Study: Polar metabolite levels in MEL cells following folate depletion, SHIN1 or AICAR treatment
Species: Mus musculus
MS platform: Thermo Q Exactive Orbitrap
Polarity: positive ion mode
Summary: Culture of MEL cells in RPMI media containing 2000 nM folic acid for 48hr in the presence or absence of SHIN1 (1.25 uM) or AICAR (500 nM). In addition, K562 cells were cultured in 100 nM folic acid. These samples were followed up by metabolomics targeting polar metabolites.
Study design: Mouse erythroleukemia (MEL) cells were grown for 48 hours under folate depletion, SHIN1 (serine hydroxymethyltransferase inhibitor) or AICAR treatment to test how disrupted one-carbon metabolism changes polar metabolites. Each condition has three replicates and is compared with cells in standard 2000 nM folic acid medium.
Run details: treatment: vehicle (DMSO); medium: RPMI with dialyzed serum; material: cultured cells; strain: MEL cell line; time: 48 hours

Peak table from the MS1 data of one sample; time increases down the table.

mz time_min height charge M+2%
310.150 1.96 2.7e5 - -
256.227 1.96 2.7e5 - -
341.207 1.96 2.5e5 - -
262.165 1.96 2.4e5 - -
515.335 1.96 2.4e5 - -
510.356 1.96 4.7e5 - -
790.623 1.98 9.7e5 - -
158.154 1.98 8.0e5 - -
192.138 1.98 7.5e5 - -
272.186 1.98 6.0e5 - -
480.345 1.98 5.4e5 - -
309.227 1.98 4.7e5 - -
280.175 1.98 4.5e5 - -
546.356 1.98 4.2e5 - -
274.165 1.98 4.1e5 - -
438.298 1.98 4.0e5 1 -
466.329 1.98 3.4e5 1 -
288.253 1.98 3.4e5 - -
445.289 1.98 3.0e5 2 -
313.176 1.98 2.7e5 - -
255.159 1.99 7.9e5 - -
283.202 2.01 2.0e6 1 -
311.233 2.01 1.8e6 - -
508.377 2.01 1.6e6 - -
73.028 2.01 1.4e6 - -
284.222 2.01 1.0e6 - -
113.060 2.01 1.0e6 - -
237.160 2.01 1.0e6 - -
283.165 2.01 9.5e5 - -
480.309 2.01 8.9e5 - -
87.044 2.01 8.0e5 - -
330.337 2.01 7.5e5 - -
214.180 2.01 6.3e5 - -
498.283 2.01 5.9e5 - -
207.159 2.01 5.8e5 - -
544.340 2.01 5.6e5 1 -
263.149 2.01 4.4e5 - -
729.561 2.01 4.2e5 - -
648.380 2.01 4.2e5 - -
272.222 2.01 3.5e5 - -
